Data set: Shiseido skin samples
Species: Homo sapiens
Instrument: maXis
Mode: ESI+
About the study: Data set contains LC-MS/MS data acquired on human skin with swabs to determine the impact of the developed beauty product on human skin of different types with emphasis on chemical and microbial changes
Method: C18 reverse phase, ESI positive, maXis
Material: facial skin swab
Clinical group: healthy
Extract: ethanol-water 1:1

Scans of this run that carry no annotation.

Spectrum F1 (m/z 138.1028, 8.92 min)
137.0731,24.4;
137.1114,65.4;
137.4993,3.2;
138.1022,100.0

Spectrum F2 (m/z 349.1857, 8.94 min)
193.0928,10.6;
215.0488,11.4;
221.1480,12.6;
284.8185,9.9;
331.2989,10.9;
349.1817,100.0

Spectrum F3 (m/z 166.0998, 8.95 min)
96.9256,37.4;
125.1396,7.4;
149.0924,17.3;
151.9903,31.2;
166.0984,100.0

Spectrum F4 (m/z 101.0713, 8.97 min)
100.5110,25.8;
101.0695,100.0

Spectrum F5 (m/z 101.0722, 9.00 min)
100.1128,9.3;
101.0715,100.0

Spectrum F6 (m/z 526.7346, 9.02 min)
190.9002,100.0;
191.9024,11.8;
192.9045,21.2;
200.9702,12.0;
208.9104,5.1;
220.8642,8.1;
238.2428,11.3;
317.1642,16.2;
358.8203,9.9;
454.3613,6.9;
465.3631,6.3;
508.7222,10.4

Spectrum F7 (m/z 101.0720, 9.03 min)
101.0712,100.0;
101.1042,16.1

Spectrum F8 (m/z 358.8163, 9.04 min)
189.7746,28.6;
190.0923,68.8;
190.9000,63.6;
191.0685,22.1;
191.2234,46.1;
208.9167,100.0;
226.0863,48.1;
272.1188,69.5;
302.2864,41.6;
308.0252,33.1

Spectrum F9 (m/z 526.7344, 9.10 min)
189.0513,17.2;
190.9020,100.0;
191.8994,22.0;
192.9059,35.8;
208.8790,27.4;
208.9174,28.1;
229.1010,26.7;
258.8908,25.3;
261.1474,5.1;
270.2393,27.7;
278.9327,13.2;
324.8089,17.9;
356.1472,21.3;
356.9165,14.5;
400.6951,6.1;
448.7258,25.3;
478.2819,22.6;
482.1799,14.2;
484.6757,21.6

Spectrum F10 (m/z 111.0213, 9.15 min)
106.0448,100.0

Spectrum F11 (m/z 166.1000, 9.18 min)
74.8956,2.3;
108.0465,13.9;
124.0826,7.2;
125.0716,10.8;
166.0994,100.0

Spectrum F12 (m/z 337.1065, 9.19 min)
214.1071,20.1;
280.1847,23.9;
300.8102,17.0;
320.1615,24.6;
337.1044,100.0

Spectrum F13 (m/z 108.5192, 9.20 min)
108.0446,100.0

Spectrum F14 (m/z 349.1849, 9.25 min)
198.8841,9.6;
213.1242,12.2;
284.8322,6.2;
327.1860,12.2;
331.8982,9.5;
347.1661,8.2;
349.1831,100.0

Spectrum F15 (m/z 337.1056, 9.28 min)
190.9091,21.1;
191.1452,13.7;
216.9193,9.8;
216.9880,11.3;
259.2024,8.6;
293.1543,10.0;
337.1051,100.0

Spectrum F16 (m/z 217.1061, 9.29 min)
109.1009,21.3;
140.1839,5.0;
217.1082,100.0

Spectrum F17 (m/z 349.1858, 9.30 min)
191.0235,8.1;
285.8176,3.9;
309.2079,11.6;
319.2014,8.9;
326.9695,4.2;
333.2459,10.5;
333.2935,9.0;
347.0896,13.5;
349.1847,100.0

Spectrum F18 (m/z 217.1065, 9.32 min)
90.9764,15.1;
134.0830,3.5;
175.1105,13.6;
189.0934,16.2;
201.0764,8.8;
217.1055,100.0

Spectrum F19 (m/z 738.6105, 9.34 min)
199.1760,10.2;
200.1717,6.8;
227.2014,70.0;
228.2618,7.8;
309.2790,7.5;
356.7857,6.3;
399.9178,5.8;
401.9664,6.7;
404.9905,6.6;
416.8043,6.9;
484.7358,8.3;
519.2343,6.2;
570.4096,7.1;
576.3766,5.6;
576.9771,6.6;
632.9010,5.6;
661.9496,5.5;
690.7764,6.3;
721.5729,7.6;
735.4966,8.3;
736.5396,6.5;
738.6068,100.0

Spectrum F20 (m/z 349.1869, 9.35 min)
191.9081,19.5;
347.3016,15.9;
349.1826,100.0

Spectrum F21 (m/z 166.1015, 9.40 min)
123.0934,21.9;
124.0880,19.0;
125.1109,12.5;
140.0763,17.1;
166.0980,100.0

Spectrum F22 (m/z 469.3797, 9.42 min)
158.9606,13.1;
176.0649,13.8;
182.8694,12.4;
188.9025,14.0;
203.1606,17.1;
236.0875,14.2;
236.8534,9.3;
240.9863,12.2;
302.8333,13.5;
320.7958,10.0;
362.7945,17.1;
400.9936,11.3;
422.8260,18.7;
435.2592,20.4;
467.3503,11.1;
469.3848,100.0

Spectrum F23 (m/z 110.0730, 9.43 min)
74.9354,44.0;
101.0412,16.4;
107.0196,51.2;
110.0725,100.0

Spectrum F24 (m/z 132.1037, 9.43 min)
86.0948,21.3;
86.1089,14.6;
111.0193,21.8;
115.9661,16.6;
132.1040,100.0

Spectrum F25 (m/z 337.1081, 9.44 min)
219.1420,28.4;
240.0833,23.7;
255.1332,25.3;
295.2640,19.7;
337.1045,100.0

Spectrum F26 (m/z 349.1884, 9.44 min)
282.9052,8.9;
347.1642,18.3;
347.2050,7.5;
347.2544,9.2;
349.1851,100.0

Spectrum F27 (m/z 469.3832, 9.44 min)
90.9781,13.1;
123.1672,2.4;
221.0188,9.0;
232.9462,6.4;
240.9615,3.8;
248.0942,12.0;
285.8320,6.8;
286.8142,9.6;
301.2679,11.5;
315.0725,15.2;
332.2569,2.4;
400.8112,6.9;
412.7657,9.7;
412.9884,3.0;
469.3798,100.0

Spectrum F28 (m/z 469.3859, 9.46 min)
80.9494,42.1;
107.9697,53.3;
120.0564,61.8;
132.9859,100.0;
158.9987,75.3;
184.8834,28.1;
185.8906,54.5;
228.1085,25.3;
284.8195,18.5;
285.8176,25.8;
287.1795,91.0;
298.8789,26.4;
303.1926,44.4;
356.1262,32.6;
373.2106,32.0;
402.8279,32.6;
413.1959,39.9;
467.3646,50.0

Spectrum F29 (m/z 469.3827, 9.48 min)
132.9862,2.9;
230.8729,7.9;
287.1641,7.8;
301.0569,7.9;
352.8347,5.0;
377.8929,8.1;
432.8802,8.6;
469.3813,100.0

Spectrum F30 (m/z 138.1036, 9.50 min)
137.0737,36.8;
137.1059,64.5;
138.0985,100.0

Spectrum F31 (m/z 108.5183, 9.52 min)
108.0888,100.0

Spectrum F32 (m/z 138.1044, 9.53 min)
137.0751,16.1;
137.1060,72.7;
138.1047,100.0

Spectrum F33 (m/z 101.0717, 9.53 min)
101.0719,100.0

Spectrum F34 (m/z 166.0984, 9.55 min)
165.1131,56.7;
166.0751,19.3;
166.0989,100.0;
166.1399,18.7

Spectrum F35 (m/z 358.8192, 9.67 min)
190.9031,74.2;
219.1169,13.4;
290.9705,20.4;
331.1466,30.6;
357.1704,39.8;
357.1966,33.9;
357.2285,100.0

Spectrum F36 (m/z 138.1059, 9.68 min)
96.0555,8.4;
120.0654,19.3;
122.0681,3.6;
138.1053,100.0

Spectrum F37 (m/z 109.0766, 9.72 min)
109.0756,100.0

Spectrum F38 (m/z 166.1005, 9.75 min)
124.0847,92.5;
125.0717,97.5;
138.1033,86.3;
148.0872,100.0

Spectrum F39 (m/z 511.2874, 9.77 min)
80.9474,10.0;
142.9389,100.0;
143.0833,2.0;
143.9354,14.5;
148.0489,2.8;
160.9502,20.1;
163.1460,12.4;
204.9866,8.4;
216.9202,12.2;
382.8622,9.4;
398.9351,3.2;
421.7817,13.2;
509.2240,3.9;
509.3420,6.5;
509.5080,8.0

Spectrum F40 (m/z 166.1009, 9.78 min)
124.0914,27.1;
125.0683,14.4;
125.0849,12.1;
126.0807,14.3;
148.0863,13.0;
166.1012,100.0

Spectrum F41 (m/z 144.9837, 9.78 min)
103.9591,3.3;
121.9412,11.4;
121.9670,100.0;
131.9624,19.8;
133.9565,3.7;
144.9802,54.0

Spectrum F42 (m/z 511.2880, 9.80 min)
142.9398,100.0;
144.9437,12.1;
160.9470,10.5;
161.0184,13.8;
188.9052,13.3;
205.8411,5.2;
206.8943,11.9;
235.0429,6.8;
294.9435,9.4;
330.8742,10.3;
423.3844,4.9;
439.1619,7.5;
465.1026,10.8;
469.3751,11.6;
470.8973,7.8;
472.9607,10.2;
511.2939,15.7

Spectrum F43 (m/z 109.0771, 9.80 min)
77.9984,100.0;
109.0779,92.9

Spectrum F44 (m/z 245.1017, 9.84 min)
107.9650,17.8;
158.9650,21.8;
189.0618,10.1;
245.0992,100.0

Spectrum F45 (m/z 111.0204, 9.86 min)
110.0707,100.0;
110.0957,20.9;
111.0627,23.2;
111.0868,36.6

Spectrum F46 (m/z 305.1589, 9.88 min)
80.9469,1.1;
138.9051,3.3;
176.0631,3.5;
181.0145,3.0;
222.8577,4.2;
238.8969,1.3;
270.1320,3.4;
277.2672,3.3;
281.8976,0.9;
301.9738,2.1;
303.1459,4.0;
303.1796,2.3;
305.1584,100.0

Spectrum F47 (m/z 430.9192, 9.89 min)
158.9670,45.1;
190.9005,26.5;
200.0008,21.7;
226.0795,18.3;
226.9520,100.0;
227.2242,3.1;
227.9543,20.3;
228.9532,21.1;
294.9391,29.9;
361.1566,21.1;
385.2180,13.0;
388.0608,18.6;
394.3555,20.3;
429.1949,16.6;
429.2560,27.1;
429.3285,15.2

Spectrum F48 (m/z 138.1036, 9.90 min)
136.0937,14.8;
138.1028,100.0

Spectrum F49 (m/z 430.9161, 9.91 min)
90.9764,13.7;
135.0008,17.5;
158.9638,44.7;
159.0275,1.8;
178.9892,14.8;
226.9508,100.0;
227.9532,8.2;
294.9311,16.1;
296.8607,11.0;
308.9730,4.3;
371.2430,7.9;
429.1972,13.0;
429.2381,16.6;
429.2816,8.2

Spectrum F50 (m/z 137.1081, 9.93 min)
136.0856,58.9;
137.0760,24.4;
137.1062,100.0

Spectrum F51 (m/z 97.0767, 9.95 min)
97.0765,100.0

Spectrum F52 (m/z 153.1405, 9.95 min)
152.1165,30.5;
152.1411,8.0;
153.1076,36.5;
153.1393,100.0;
153.1891,6.6

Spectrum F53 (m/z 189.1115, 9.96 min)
108.9099,41.8;
150.1028,41.8;
166.9662,68.5;
172.0941,29.1;
173.0773,56.9;
173.1050,20.6;
174.1237,51.5;
189.1125,100.0

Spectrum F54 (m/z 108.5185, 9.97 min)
87.0035,100.0;
88.0224,95.6;
89.9548,88.5;
98.0102,35.4;
100.0110,85.0;
100.0415,80.6

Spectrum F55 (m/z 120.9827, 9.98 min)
79.0179,1.8;
84.9598,100.0;
93.9803,2.0;
97.0112,2.1;
102.8999,1.2;
102.9711,66.1;
103.9565,1.9;
109.9725,1.4;
116.9737,3.2;
117.9576,6.3;
120.9806,56.4

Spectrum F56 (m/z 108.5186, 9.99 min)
86.0035,26.5;
87.0024,100.0;
88.0237,38.2;
89.0070,36.3;
89.9608,57.0;
89.9764,19.8;
90.9461,82.1;
96.0080,29.7;
98.0124,49.2;
99.0110,26.5;
100.0060,34.8;
104.0346,19.0;
107.0161,48.4

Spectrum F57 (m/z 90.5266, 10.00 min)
79.0171,33.3;
88.0224,100.0;
88.0892,3.9
